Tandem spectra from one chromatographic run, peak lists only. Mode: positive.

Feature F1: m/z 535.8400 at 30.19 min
mz_values = [517.3226,490.4076,475.2321,467.0767,499.3827,489.1391,492.3609,518.2672,319.2042,503.3114,520.6227,468.1301,417.1898,446.2887]
intensity_values = [999,576,554,462,410,313,311,303,301,261,194,194,180,179]

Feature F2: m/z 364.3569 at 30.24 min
mz_values = [282.2656,247.2276,196.2211,210.1534,252.2546,308.2736,265.2407,280.3078,322.2817,347.1171,224.2527,149.0088,238.1991,266.0221]
intensity_values = [999,342,189,160,154,154,147,135,123,102,99,88,83,81]

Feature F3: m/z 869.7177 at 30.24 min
mz_values = [593.2660,614.5839,613.5845,653.6062,811.2681,592.2367,305.0801,853.8978,559.1973,803.2316,812.4456,843.6553,318.9683,832.8882]
intensity_values = [999,554,386,207,203,152,152,149,147,146,144,137,130,123]

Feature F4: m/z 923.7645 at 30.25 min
mz_values = [640.6009,642.5067,641.6235,788.7308,319.1399,639.5035,668.4807,321.2875,807.0411,878.5714,867.1885,720.6567,629.4140,320.2955]
intensity_values = [999,871,868,333,329,308,247,210,183,181,172,171,166,149]

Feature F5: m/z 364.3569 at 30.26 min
mz_values = [282.2266,247.1814,283.2345,284.2140,294.1934,196.1838,275.0842,265.3071,210.2130,308.3455,266.2799,238.2171,347.2985,248.2610]
intensity_values = [999,307,202,182,177,166,155,150,141,125,113,101,97,91]

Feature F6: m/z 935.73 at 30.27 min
mz_values = [875.4623,874.2685,639.8336,610.6061,673.4870,638.5460,601.4686,816.7178,889.2712,837.0150,430.4055,815.4138,917.2490,811.9644]
intensity_values = [999,190,187,118,107,100,97,97,85,69,67,65,63,62]

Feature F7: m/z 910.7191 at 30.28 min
mz_values = [615.5710,613.5783,655.4811,656.5021,613.0054,319.1417,792.1305,844.4792,685.5563,332.8999,675.1761,597.9759,708.4180,614.6849]
intensity_values = [999,878,619,185,128,108,102,100,100,100,90,84,79,78]

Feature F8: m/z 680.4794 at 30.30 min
mz_values = [663.2854,435.0665,612.1016,613.4218,561.1301,635.1005,373.1945,566.2251,661.9238,500.6925,619.4183,662.6512,622.4897,621.2021]
intensity_values = [999,260,220,208,186,186,182,178,170,154,153,149,139,137]

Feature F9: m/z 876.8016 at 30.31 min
mz_values = [817.5319,577.3444,837.6365,809.2321,509.1589,741.6570,604.5960,787.2457,637.4507,859.3349,860.3639,830.7799,355.3172,757.3719]
intensity_values = [999,401,177,164,84,81,76,75,69,69,54,48,45,40]

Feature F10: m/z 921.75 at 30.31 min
mz_values = [861.5458,801.6740,319.1985,639.4944,784.9772,909.7022,836.1335,811.8177,875.5726,897.2253,803.0710,383.2661,623.4344,617.5541]
intensity_values = [999,566,221,220,166,117,92,82,78,76,70,68,65,61]

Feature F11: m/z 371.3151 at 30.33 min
mz_values = [259.1127,146.8671,129.0089,240.9200,110.9744,329.1931,302.9460,254.7761,355.1426,234.8505,313.0724,353.4169,327.9810,344.1119]
intensity_values = [999,634,412,325,136,80,76,67,58,55,53,45,43,41]

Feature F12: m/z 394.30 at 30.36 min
mz_values = [394.2960,282.1974,281.2211,376.1909,312.1389,344.2250,267.3167,174.0911,323.0712,335.0815,197.0809,368.2433,326.0122,366.1954]
intensity_values = [999,348,250,235,134,65,62,53,53,52,44,40,40,38]

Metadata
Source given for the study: sea water
Mass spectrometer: TSQ Vantage (Thermo Scientific)
Setting: coastal bay, surface water
Method: reverse phase LC, TSQ Vantage SRM, ESI
Material: surface seawater
Project: MetaboLights MTBLS293 - GNPS Metabolites from surface seawater collected in Narragansett Bay
